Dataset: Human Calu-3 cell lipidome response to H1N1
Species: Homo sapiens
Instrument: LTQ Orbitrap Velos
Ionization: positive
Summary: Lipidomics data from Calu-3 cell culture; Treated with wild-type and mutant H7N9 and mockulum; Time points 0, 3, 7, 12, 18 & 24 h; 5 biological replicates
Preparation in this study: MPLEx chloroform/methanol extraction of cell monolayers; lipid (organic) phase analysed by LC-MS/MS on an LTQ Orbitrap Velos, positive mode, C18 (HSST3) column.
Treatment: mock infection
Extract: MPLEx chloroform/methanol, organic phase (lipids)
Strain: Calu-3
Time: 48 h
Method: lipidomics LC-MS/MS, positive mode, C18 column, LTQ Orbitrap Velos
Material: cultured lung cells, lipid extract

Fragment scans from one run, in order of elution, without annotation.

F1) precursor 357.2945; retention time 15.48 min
#mass/charge	height
91.0530	12.9
92.9275	3.2
105.0322	24.0
106.8833	4.3
109.0982	4.0
115.0374	76.3
117.0676	5.1
129.0072	3.7
160.1253	3.3
167.0838	6.5
217.0997	6.4
219.1124	17.6
227.9220	9.7
237.1258	3.8
237.9187	4.1
262.0716	4.0
265.2488	5.9
267.9637	32.8
268.9933	5.1
285.0045	8.5
287.0033	29.4
316.8536	100.0
317.8571	5.8
326.8488	29.1
338.0800	3.9
339.2270	3.9
341.0073	4.0
342.8993	3.5

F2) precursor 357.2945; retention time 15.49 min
#mass/charge	height
115.0730	42.0
133.0790	12.5
187.0962	6.9
214.1586	5.4
219.0856	14.8
227.0550	21.9
228.0455	6.3
237.1714	7.3
241.1734	4.3
243.2138	7.6
245.1481	100.0
247.2752	11.3
257.0245	7.9
266.9033	4.2
279.1909	4.2
282.2860	6.6
283.3018	28.2
294.2434	9.8
297.1367	9.0
298.9304	6.7
300.2966	7.3
301.1548	15.6
311.2611	4.7
321.2872	19.1
325.2224	10.2
339.1925	64.8
340.1858	15.4
341.0585	40.0

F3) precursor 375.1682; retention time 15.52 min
#mass/charge	height
263.0435	46.6
319.1052	100.0
375.1673	56.0

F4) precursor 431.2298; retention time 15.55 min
#mass/charge	height
98.9830	100.0
208.9503	33.7
210.9473	15.7
319.1057	8.0
320.9149	5.4
375.1671	26.1

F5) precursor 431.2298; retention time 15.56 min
#mass/charge	height
208.9566	3.2
318.9294	18.6
320.9283	36.2
375.1810	100.0

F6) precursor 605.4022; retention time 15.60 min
#mass/charge	height
95.0844	100.0
97.1000	53.4
106.8820	7.8
107.0845	10.1
109.0997	58.5
111.1154	36.7
121.0995	35.8
123.1153	43.0
135.1153	34.6
137.1306	17.5
149.1305	20.9
151.1454	13.8
153.1248	8.0
163.1452	11.4
166.0888	5.9
173.9397	6.2
207.1164	7.6
247.2386	25.2
265.2488	86.3
267.2653	29.3
269.2457	5.8
319.0875	7.4
335.2302	5.9
357.1775	5.7
375.1536	10.6
491.0458	5.8
546.3181	7.7
605.3970	7.6

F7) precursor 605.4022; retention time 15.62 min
#mass/charge	height
265.3181	4.7
267.2584	3.2
363.3346	3.2
546.3461	16.4
547.3433	100.0
570.2143	4.9
587.3260	7.6
588.5177	6.1

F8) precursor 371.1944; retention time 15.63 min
#mass/charge	height
83.0704	3.8
129.0363	7.5
147.0754	6.3
158.9993	37.8
165.0038	6.2
211.0226	6.5
215.0406	100.0
241.1363	10.8
259.1740	27.0
315.2527	6.0
329.0865	11.3
353.2788	7.9
355.0792	50.1

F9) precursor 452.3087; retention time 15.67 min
#mass/charge	height
104.1059	80.4
124.9983	15.9
181.0237	28.4
184.0709	41.7
240.0963	31.8
311.2539	4.2
452.3076	100.0

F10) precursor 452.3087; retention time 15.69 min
#mass/charge	height
103.9911	27.6
181.0343	10.8
183.9880	3.9
213.0557	3.4
240.0060	26.9
245.0041	3.4
311.1962	42.6
367.0379	6.1
393.1957	5.5
409.3121	3.1
434.2798	27.3
435.3847	100.0
443.9672	18.7

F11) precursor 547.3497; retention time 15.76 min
#mass/charge	height
487.2571	18.4
529.4363	20.9
530.3671	100.0

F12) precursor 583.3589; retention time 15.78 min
#mass/charge	height
280.1413	6.8
308.7646	9.8
312.2911	7.2
342.0122	8.3
433.2035	7.9
437.2055	7.0
443.2090	8.5
451.4664	9.9
479.4012	12.4
497.4467	6.7
517.9418	13.0
523.3301	29.0
525.2367	100.0
526.1237	11.0
528.2173	12.9
537.0895	7.6
539.4752	8.1
540.4343	13.3
551.0021	17.2
554.3113	9.7
564.6033	14.9
565.3437	40.5
566.3804	42.2
567.4675	12.1
571.6572	36.9
572.5063	10.0
574.8943	19.0
576.2311	9.0

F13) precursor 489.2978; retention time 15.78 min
#mass/charge	height
184.0704	10.5
320.1086	15.2
321.1107	12.6
375.1668	9.3
376.1705	64.0
377.1730	100.0
432.2329	3.7
433.2349	16.7

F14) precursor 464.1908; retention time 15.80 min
#mass/charge	height
102.0537	16.4
104.1057	89.0
111.0191	78.4
114.8810	15.5
147.0186	22.0
163.0499	25.3
166.1200	16.4
171.1356	100.0
181.0234	20.4
184.0703	39.9
193.0617	18.8
193.1994	15.2
242.1707	16.6
257.0298	34.6
258.0322	19.1
270.2384	43.9
329.2513	17.4
380.3646	16.5
408.0972	26.0
435.8082	15.6

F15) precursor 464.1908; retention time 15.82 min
#mass/charge	height
148.0345	5.4
167.0069	6.1
239.1016	3.4
255.0453	4.6
257.1804	17.2
257.9475	4.7
297.2760	6.1
318.3484	4.9
342.3233	4.6
348.7273	5.7
351.8632	11.7
354.1433	3.8
359.3166	10.1
368.8264	3.8
371.3296	7.0
375.2454	5.1
376.3117	3.8
378.6665	3.2
391.3420	3.6
405.0518	3.8
406.0891	7.5
408.1541	3.8
420.2344	5.9
422.1042	5.0
426.3572	4.4
432.3933	5.1
446.2171	41.3
447.2133	100.0

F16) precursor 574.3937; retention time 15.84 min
#mass/charge	height
292.2590	6.9
329.1448	6.5
389.2519	12.6
431.1818	8.6
449.4153	11.3
467.2752	5.5
480.6894	6.7
481.4569	8.9
484.9294	5.8
487.3685	68.2
488.4370	10.9
500.5912	6.7
501.6765	9.3
505.5699	7.4
511.4539	7.2
514.3289	12.2
515.3356	8.6
516.5930	13.4
519.0931	10.2
529.3240	31.4
530.2288	7.1
530.9506	6.1
538.4388	8.4
539.3241	26.0
542.6107	8.7
556.3124	34.6
557.2672	60.2
565.4976	100.0

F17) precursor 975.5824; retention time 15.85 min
#mass/charge	height
319.1060	11.9
320.1095	9.2
375.1673	89.9
376.1710	100.0
377.1732	34.1
431.2287	32.7
432.2324	43.8
433.2350	17.8
487.2905	5.1
488.2925	6.2
489.2958	4.2

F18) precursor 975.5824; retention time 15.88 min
#mass/charge	height
263.0249	7.0
264.1091	3.3
319.0933	10.6
320.1074	8.0
375.1779	47.4
376.1734	51.1
377.1409	17.6
431.2322	31.2
432.2448	47.7
433.2546	20.3
486.6908	3.2
487.3629	56.3
488.3394	100.0
489.3054	54.6

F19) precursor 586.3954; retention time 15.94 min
#mass/charge	height
380.3626	3.3
415.2873	6.5
434.3674	3.2
463.1922	3.6
481.3787	4.4
487.2495	37.4
523.6109	4.7
525.2043	17.5
526.2449	100.0
527.3856	8.7
530.2228	21.0
544.5187	6.9
545.2621	37.0
546.0820	3.5
551.1904	3.6
563.3622	10.5
568.4727	32.3
569.5175	37.4
570.5519	4.0
576.5761	4.1

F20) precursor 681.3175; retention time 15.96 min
#mass/charge	height
195.0563	46.5
291.1909	5.9
293.3169	8.6
325.1407	4.8
373.3020	13.3
395.4604	5.5
410.2568	6.8
537.4857	6.2
551.3861	11.8
606.5513	6.4
621.4224	12.5
625.1332	6.6
645.5191	4.3
649.9765	24.4
654.2610	9.4
655.2061	3.5
663.5942	100.0
664.5685	35.1

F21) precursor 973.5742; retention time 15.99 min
#mass/charge	height
319.1045	10.4
375.1671	100.0
431.2285	40.7
487.2906	6.5

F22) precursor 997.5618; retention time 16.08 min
#mass/charge	height
375.1525	8.3
431.2170	5.1
509.2721	55.3
510.2752	100.0
511.1027	8.1
511.2787	56.2

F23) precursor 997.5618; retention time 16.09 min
#mass/charge	height
509.2899	86.3
510.2674	100.0
511.3029	70.4
829.6509	3.7
884.6144	5.8
885.4962	4.2
903.5896	3.0
939.7281	5.5
940.5931	30.5
941.7169	11.3
980.4047	3.4

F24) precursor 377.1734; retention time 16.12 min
#mass/charge	height
263.0434	17.0
264.0467	61.2
265.0489	79.1
320.1085	32.9
321.1112	100.0
377.1732	32.5

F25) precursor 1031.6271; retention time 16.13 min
#mass/charge	height
92.1044	5.3
220.7590	5.9
237.1978	5.5
250.2248	5.9
264.0336	6.0
345.8850	5.5
413.3413	5.2
429.2156	5.6
504.3094	10.1
516.2377	5.7
547.1937	6.0
705.3568	6.5
919.3665	35.0
920.3748	14.5
975.4310	100.0
976.4297	34.1

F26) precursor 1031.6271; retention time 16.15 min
#mass/charge	height
527.2071	4.3
919.4132	4.5
920.4926	4.1
974.6279	38.5
975.4911	100.0
976.5931	47.6
1012.7941	6.2
1013.9943	8.0
1015.5715	4.0
1031.6407	21.3

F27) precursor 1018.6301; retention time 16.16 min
#mass/charge	height
531.2796	98.9
532.2601	100.0
571.2106	3.2
1000.6631	3.4
1018.6404	23.4

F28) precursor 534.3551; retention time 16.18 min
#mass/charge	height
319.1054	7.3
320.1086	18.7
321.1112	14.3
375.1647	20.0
376.1710	80.1
377.1732	100.0
432.2327	10.3
433.2349	23.7

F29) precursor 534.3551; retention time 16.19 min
#mass/charge	height
432.2982	9.2
433.2990	14.5
488.3708	18.3
489.3215	100.0

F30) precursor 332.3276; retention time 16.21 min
#mass/charge	height
119.0842	87.2
212.2345	32.1
332.3271	100.0

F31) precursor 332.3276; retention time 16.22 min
#mass/charge	height
119.0373	39.9
212.2064	100.0
213.1300	7.4

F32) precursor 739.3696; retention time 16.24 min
#mass/charge	height
253.0923	33.8
274.9842	8.9
309.2225	10.4
312.2672	10.5
487.3922	8.6
498.2327	23.2
504.3918	12.8
525.3430	20.0
531.4247	22.5
537.4208	8.9
545.3334	100.0
554.4061	29.0
586.5143	9.0
609.3763	20.1
623.3902	11.3
633.0310	12.7
641.4747	29.8
663.8171	12.3
679.2378	13.4
681.3245	18.6
694.9626	12.4
698.5322	13.9
703.4901	20.2
720.4473	16.4
721.2900	30.4
722.2560	9.5
727.6482	11.3
730.0298	18.4

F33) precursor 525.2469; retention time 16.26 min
#mass/charge	height
111.1123	16.2
177.2227	12.7
221.2240	12.6
281.2283	35.4
307.0608	8.1
309.0074	10.1
311.2706	18.4
339.2051	10.9
340.3779	4.0
383.1593	5.9
414.0927	15.2
425.3521	25.5
426.2220	12.7
427.3638	9.0
464.3155	17.4
469.2451	100.0
481.3646	17.8
483.4445	4.2
489.1850	10.6
503.7325	51.1
507.3327	33.3
508.6904	8.2

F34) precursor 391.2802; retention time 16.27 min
#mass/charge	height
147.0185	5.0
149.0214	100.0
161.0340	72.1
167.0316	3.5
179.0444	20.1
193.0985	7.3
335.0401	17.5

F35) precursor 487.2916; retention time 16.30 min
#mass/charge	height
319.1052	18.6
375.1673	100.0
431.2290	13.1

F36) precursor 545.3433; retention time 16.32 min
#mass/charge	height
184.0494	79.9
185.1274	30.5
194.9994	11.1
221.1601	6.9
257.0758	12.3
329.3568	8.7
355.2151	29.5
378.3428	8.0
387.1766	7.8
397.0971	20.6
419.3847	17.7
425.3463	11.0
454.2406	3.1
457.3134	14.2
468.5569	10.8
485.0976	100.0
486.8972	16.0
500.1116	31.6
526.4056	28.9
527.5189	56.7

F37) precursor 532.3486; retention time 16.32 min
#mass/charge	height
195.0002	45.8
319.1036	4.4
320.1077	3.6
339.2848	17.7
375.1671	49.0
376.1708	100.0
431.2277	26.2
432.2321	94.1
487.2942	3.4
488.2938	38.0

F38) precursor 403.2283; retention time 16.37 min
#mass/charge	height
157.0042	5.3
187.1940	3.8
195.2519	10.6
221.1016	7.0
240.2724	5.0
268.9027	7.5
270.2208	5.5
273.0943	5.0
283.3529	7.4
311.2851	3.5
313.3135	4.6
317.9240	3.9
320.8459	5.5
329.2211	100.0
343.1842	8.9
351.3217	4.4
357.1982	17.4
358.1761	4.8
359.3858	8.2
361.2502	27.3
371.2200	4.1
376.3569	3.2
385.3763	42.9
393.7036	7.5

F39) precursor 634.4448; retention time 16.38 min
#mass/charge	height
121.0632	19.9
131.0685	6.0
133.0842	100.0
147.0785	13.4
149.0940	6.4
163.1095	3.7
165.0887	24.5
167.1044	3.0
177.1097	21.9
191.1041	5.3
193.1195	3.2
209.1145	9.4
247.2023	47.2
273.2175	5.0
289.2485	3.0
291.2280	76.4
335.2534	4.8

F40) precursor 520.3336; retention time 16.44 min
#mass/charge	height
184.0172	100.0
485.3398	3.3
493.1080	3.7
502.3630	90.2
503.3607	13.1
511.9687	4.4

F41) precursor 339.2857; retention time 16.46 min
#mass/charge	height
93.0689	3.1
95.0845	12.1
97.0638	1.8
97.1002	9.1
105.0323	1.7
107.0844	4.0
109.1000	9.1
111.0792	2.0
111.1156	4.5
121.0998	10.4
123.1155	4.2
125.0946	2.1
135.1152	11.0
137.1308	1.5
139.1102	2.6
149.1306	6.6
151.1463	2.0
153.1254	2.0
163.1462	3.0
165.0292	3.0
165.1616	1.9
177.1615	1.7
191.1769	1.1
247.2389	4.8
265.2496	5.5
283.1423	5.8
321.2738	1.1
339.2852	100.0

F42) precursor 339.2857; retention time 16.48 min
#mass/charge	height
97.1337	6.0
107.0914	3.3
109.1119	11.5
111.1427	7.6
121.1035	10.2
123.1425	6.0
125.1312	6.7
135.0629	20.6
137.1376	4.4
139.0664	4.4
149.0985	15.6
153.1670	6.5
163.1520	10.0
165.1307	6.6
177.1804	3.4
181.1259	4.7
195.2335	5.8
209.1974	3.9
219.2067	5.5
247.2710	52.9
265.3098	100.0
275.2210	4.6
283.2144	61.7
293.2365	3.3
297.2177	4.9
303.2655	5.8
321.2629	45.4
322.1226	4.4

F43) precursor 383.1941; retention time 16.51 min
#mass/charge	height
161.0570	3.1
203.2054	4.4
254.9939	4.7
263.0641	4.9
295.2200	5.9
323.1810	9.0
327.3543	5.6
337.4063	4.6
338.6779	5.5
351.1552	100.0
355.2751	3.7
365.1461	55.5

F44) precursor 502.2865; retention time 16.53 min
#mass/charge	height
361.2751	100.0
484.2896	11.8
485.3510	62.0

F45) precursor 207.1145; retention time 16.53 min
#mass/charge	height
91.0532	100.0
129.0683	52.6
207.1140	46.0

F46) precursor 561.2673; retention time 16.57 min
#mass/charge	height
165.0290	25.2
339.0353	16.6
395.0969	100.0
451.1588	60.2

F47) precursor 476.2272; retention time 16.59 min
#mass/charge	height
95.0844	7.4
97.1001	4.0
98.9830	11.2
104.1058	9.9
109.0997	3.5
121.0997	4.4
133.0841	10.8
135.1152	6.4
136.9980	62.6
138.0017	8.5
149.1297	3.4
155.0084	100.0
156.0116	8.8
193.0233	33.5
194.0267	7.0
211.0338	29.2
212.0376	5.8
265.2484	4.2
339.2853	20.4
340.2882	36.1
417.2318	24.6
431.1653	5.6

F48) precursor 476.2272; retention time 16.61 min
#mass/charge	height
211.0413	5.1
339.3142	59.5
340.2744	72.9
417.3393	8.3
419.3876	3.8
420.3136	12.5
431.1859	100.0
432.3470	3.1
457.4473	3.1
458.4466	9.0
459.3470	35.3

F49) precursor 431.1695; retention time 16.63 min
#mass/charge	height
159.0690	4.3
215.1414	12.6
241.1560	14.4
243.0421	5.6
271.1678	35.3
279.0634	14.1
318.9746	29.1
320.8733	21.2
335.1542	96.5
353.0801	6.5
375.0803	100.0

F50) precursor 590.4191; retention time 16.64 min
#mass/charge	height
121.0634	28.1
131.0687	5.0
133.0844	100.0
147.0786	13.3
149.0943	6.8
163.1098	3.9
165.0889	33.3
177.1098	22.7
191.1039	4.7
193.1198	3.2
209.1146	14.3
221.1361	3.1
247.2026	46.3
273.2177	5.9
291.2284	76.9
335.2544	4.9
447.2525	4.8

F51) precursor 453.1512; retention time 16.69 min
#mass/charge	height
104.1112	67.0
181.1105	44.6
184.0398	13.7
207.1468	8.0
217.1081	7.3
239.9814	47.0
241.0248	17.2
293.2890	7.7
335.2270	9.0
343.2085	20.4
345.0826	13.0
362.1752	7.1
368.0049	10.1
375.2880	11.7
379.3030	11.2
381.2650	8.4
393.1742	45.5
394.1641	7.9
397.3620	13.4
407.4596	13.1
409.1582	11.4
411.1924	58.5
417.3339	8.5
423.1570	8.5
434.7640	16.8
435.3764	100.0
436.2647	32.6
444.9929	8.7
